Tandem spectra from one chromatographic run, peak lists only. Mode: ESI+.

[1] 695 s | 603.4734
VERY STRONG (over 60%): m/z 192.105, 215.149, 226.953, 266.992, 289.176, 292.192, 317.245, 362.947, 396.913, 407.200, 429.232, 441.305, 449.339, 459.383, 600.344
STRONG (25 to 60%): m/z 211.133, 235.135, 407.300, 421.155, 600.476, 601.278, 601.378

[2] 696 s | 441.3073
VERY STRONG (over 60%): m/z 394.405, 438.508, 439.239, 439.305
STRONG (25 to 60%): m/z 111.122, 219.095, 243.943, 315.151, 317.211, 371.178, 393.325, 394.225, 395.413, 397.012, 397.357, 399.347, 400.250, 403.389, 409.246, 438.245, 439.513, 439.762

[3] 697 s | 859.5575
VERY STRONG (over 60%): m/z 441.295, 857.738
STRONG (25 to 60%): m/z 107.090, 133.999, 136.110, 216.924, 226.955, 315.162, 346.240, 347.208, 379.920, 473.826, 481.140, 583.868, 584.888, 596.340, 791.584, 855.607, 855.751, 856.415, 857.579, 857.651

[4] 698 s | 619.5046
VERY STRONG (over 60%): m/z 207.099, 235.131
STRONG (25 to 60%): m/z 236.136, 291.194, 617.470
MEDIUM (5 to 25%): m/z 141.016, 149.092, 190.077, 194.133, 208.102, 263.160, 275.207, 293.206, 304.272, 309.206, 321.271, 362.941, 379.243, 475.413, 482.284, 573.479, 617.419

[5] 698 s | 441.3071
VERY STRONG (over 60%): m/z 397.350, 438.239
STRONG (25 to 60%): m/z 111.120, 131.014, 164.145, 172.115, 226.955, 229.101, 245.094, 268.121, 276.124, 297.052, 313.338, 315.106, 366.297, 372.136, 394.406, 398.357, 422.438, 439.270, 439.499, 439.662

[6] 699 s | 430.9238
VERY STRONG (over 60%): m/z 226.952
STRONG (25 to 60%): m/z 158.963, 429.314
MEDIUM (5 to 25%): m/z 177.106, 184.887, 188.027, 218.206, 227.954, 259.068, 263.026, 271.137, 275.119, 295.952, 297.278, 309.303, 312.300, 333.335, 349.878, 374.269, 399.342, 411.406, 429.255

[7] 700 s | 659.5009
VERY STRONG (over 60%): m/z 164.045, 193.120, 289.177, 331.188, 347.183, 362.203, 391.210, 657.369
STRONG (25 to 60%): m/z 57.081, 108.095, 147.075, 149.022, 177.053, 217.123, 217.152, 247.134, 297.086, 303.191, 392.215, 594.106, 641.476, 657.475

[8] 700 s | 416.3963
VERY STRONG (over 60%): m/z 149.022, 332.217, 349.188, 414.268
STRONG (25 to 60%): m/z 144.102, 173.077, 175.088, 188.063, 228.204, 229.077, 246.101, 265.964, 287.070, 313.193, 336.990, 384.201

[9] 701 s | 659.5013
VERY STRONG (over 60%): m/z 289.178, 347.182, 657.370
STRONG (25 to 60%): m/z 149.021, 158.962, 164.047, 251.128, 275.167, 303.192, 331.188, 349.199, 362.208, 391.213, 392.213, 657.575
MEDIUM (5 to 25%): m/z 177.052, 203.143, 304.196, 332.194, 613.499, 641.471, 656.399

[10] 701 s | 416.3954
VERY STRONG (over 60%): m/z 243.933, 301.147, 375.001, 413.320, 414.763
STRONG (25 to 60%): m/z 107.966, 149.021, 176.056, 218.083, 245.106, 271.146, 332.366, 347.166, 349.000, 349.179, 350.193, 371.222, 377.255, 413.249, 414.208, 414.270

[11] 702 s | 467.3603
VERY STRONG (over 60%): m/z 265.960, 421.158, 465.235
STRONG (25 to 60%): m/z 129.984, 150.089, 210.124, 213.132, 232.985, 235.131, 250.176, 256.260, 270.285, 330.862, 362.251, 367.247, 385.337, 386.365, 397.336, 425.240, 464.304, 465.067, 465.346

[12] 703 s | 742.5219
VERY STRONG (over 60%): m/z 301.177
STRONG (25 to 60%): m/z 174.089, 202.119, 203.125, 226.951, 286.136, 446.201, 464.207, 469.928, 739.543
MEDIUM (5 to 25%): m/z 129.999, 302.181, 319.152, 350.101, 372.116, 373.241, 398.229, 557.418, 678.058, 695.480, 739.509, 739.599

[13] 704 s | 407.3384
VERY STRONG (over 60%): m/z 109.065, 227.198, 337.129, 405.171, 405.249
STRONG (25 to 60%): m/z 105.072, 172.021, 273.083, 292.895, 319.220, 321.207, 338.258, 343.136, 389.136, 404.024, 404.248, 405.309, 405.337

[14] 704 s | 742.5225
VERY STRONG (over 60%): m/z 202.119, 203.131, 301.175, 302.174, 400.241
STRONG (25 to 60%): m/z 177.093, 188.102, 197.154, 234.125, 244.130, 255.152, 265.962, 287.155, 300.174, 316.182, 383.235, 430.910, 465.192, 537.909, 544.424, 583.396, 739.495

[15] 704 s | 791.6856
VERY STRONG (over 60%): m/z 407.328
STRONG (25 to 60%): m/z 408.331, 425.339
MEDIUM (5 to 25%): m/z 409.335, 426.340
WEAK (up to 5%): m/z 226.951, 252.880, 285.138, 347.930, 350.194, 365.169, 381.295, 407.502, 413.264, 419.155, 423.018, 425.286, 448.351, 473.317, 505.349, 771.510, 789.516

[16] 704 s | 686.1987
VERY STRONG (over 60%): m/z 683.432
STRONG (25 to 60%): m/z 207.034, 223.062, 299.060, 355.069, 371.099, 684.438
MEDIUM (5 to 25%): m/z 161.102, 226.046, 266.998, 275.195, 281.051, 285.011, 297.081, 356.070, 357.074, 372.106, 374.082, 429.088, 467.336, 683.507, 683.568

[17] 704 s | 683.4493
VERY STRONG (over 60%): m/z 223.060, 281.051, 285.005, 371.101, 373.083
STRONG (25 to 60%): m/z 150.053, 158.963, 191.079, 225.042, 226.947, 227.090, 282.061, 297.088, 355.072, 357.066, 359.035, 368.220, 429.095, 497.270, 680.526, 681.419, 681.506

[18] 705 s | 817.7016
VERY STRONG (over 60%): m/z 407.327, 433.343
STRONG (25 to 60%): m/z 408.334, 815.510
MEDIUM (5 to 25%): m/z 287.141, 375.255, 378.330, 389.164, 409.326, 425.342, 426.343, 431.187, 434.346, 435.349, 448.351, 451.351, 452.353, 542.925, 629.474, 641.499, 753.487, 815.662

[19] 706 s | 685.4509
VERY STRONG (over 60%): m/z 683.434
MEDIUM (5 to 25%): m/z 192.819, 214.116, 223.063, 226.956, 273.186, 291.158, 297.077, 317.175, 362.934, 365.155, 373.096, 385.185, 431.286, 447.903, 548.490, 575.421, 597.334, 623.492, 652.391, 652.478, 682.563

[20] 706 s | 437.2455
VERY STRONG (over 60%): m/z 434.288, 435.290
STRONG (25 to 60%): m/z 189.016, 301.002, 434.138
MEDIUM (5 to 25%): m/z 111.080, 156.142, 168.038, 175.033, 184.889, 236.002, 298.976, 331.184, 354.974, 372.289, 413.245, 434.340, 435.244, 435.355

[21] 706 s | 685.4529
VERY STRONG (over 60%): m/z 683.432
MEDIUM (5 to 25%): m/z 207.135, 219.133, 229.158, 232.107, 246.120, 257.101, 320.946, 345.215, 349.201, 371.103, 374.084, 375.215, 420.897, 484.948, 489.340, 557.441, 627.916, 652.223, 681.508, 682.406, 683.624

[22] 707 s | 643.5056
VERY STRONG (over 60%): m/z 640.409
STRONG (25 to 60%): m/z 226.957, 233.109, 641.417
MEDIUM (5 to 25%): m/z 97.020, 107.048, 109.030, 162.101, 207.098, 257.136, 259.148, 268.962, 277.150, 298.184, 358.217, 375.197, 437.234, 471.104, 486.316, 519.370, 575.310, 640.932

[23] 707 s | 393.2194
VERY STRONG (over 60%): m/z 158.964, 390.267
STRONG (25 to 60%): m/z 140.107, 144.082, 149.026, 226.946, 336.325, 349.187, 391.202
MEDIUM (5 to 25%): m/z 222.106, 257.031, 325.074, 325.102, 391.158, 391.262, 391.320, 391.368

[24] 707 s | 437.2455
VERY STRONG (over 60%): m/z 434.295, 435.288
STRONG (25 to 60%): m/z 92.059, 172.112, 197.120, 233.985, 261.170, 277.150, 300.194, 303.195, 320.861, 327.140, 372.169, 375.262, 394.311, 397.334, 398.845, 434.200, 434.751, 434.946
MEDIUM (5 to 25%): m/z 371.162, 385.329

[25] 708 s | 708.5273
VERY STRONG (over 60%): m/z 495.266, 663.452
STRONG (25 to 60%): m/z 496.269, 551.326, 664.456
MEDIUM (5 to 25%): m/z 73.984, 226.951, 362.934, 384.209, 423.326, 434.985, 439.196, 440.202, 466.296, 497.264, 498.903, 552.327, 553.336, 607.392, 665.458, 706.510, 706.802

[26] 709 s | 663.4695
VERY STRONG (over 60%): m/z 439.201, 495.265
STRONG (25 to 60%): m/z 226.952, 362.928, 383.146, 440.204, 496.273, 607.388, 661.495
MEDIUM (5 to 25%): m/z 158.962, 232.960, 237.113, 242.924, 244.160, 332.192, 417.220, 430.912, 497.275, 551.323, 608.388, 609.392, 661.342

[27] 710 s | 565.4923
VERY STRONG (over 60%): m/z 226.954, 362.925
STRONG (25 to 60%): m/z 158.962, 209.152, 294.934, 430.910, 449.397, 491.405, 563.337
MEDIUM (5 to 25%): m/z 149.094, 163.110, 296.246, 312.171, 429.350, 447.230, 492.419, 492.548, 547.470, 548.479, 550.594, 562.454, 563.471

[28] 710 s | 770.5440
VERY STRONG (over 60%): m/z 108.081, 226.951
MEDIUM (5 to 25%): m/z 109.084, 227.129, 227.959, 294.940, 362.923, 385.392, 430.916, 498.895, 504.190, 566.899, 634.881, 655.037, 672.453, 701.391, 702.852, 767.511, 767.548, 768.096, 768.617, 768.761

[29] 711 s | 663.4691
VERY STRONG (over 60%): m/z 495.264
STRONG (25 to 60%): m/z 439.201, 496.267, 607.391, 608.395, 661.490
MEDIUM (5 to 25%): m/z 158.962, 226.952, 251.122, 273.146, 319.121, 319.222, 362.926, 383.143, 384.145, 430.917, 440.203, 498.899, 551.327, 552.331, 609.400, 659.526

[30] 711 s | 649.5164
VERY STRONG (over 60%): m/z 407.277
STRONG (25 to 60%): m/z 226.951, 263.167, 323.184, 408.283, 447.907, 449.327, 575.420, 645.492, 646.451
MEDIUM (5 to 25%): m/z 138.029, 198.047, 211.056, 223.173, 351.216, 362.927, 477.357, 505.391, 594.359, 631.485, 647.457, 647.515

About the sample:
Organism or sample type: Cyanobacteria
Acquired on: maXis
Preparation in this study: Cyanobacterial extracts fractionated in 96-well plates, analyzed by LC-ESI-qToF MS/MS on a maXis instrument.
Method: LC-ESI-qToF MS/MS, maXis
Study: Cyanobacteria
Accession: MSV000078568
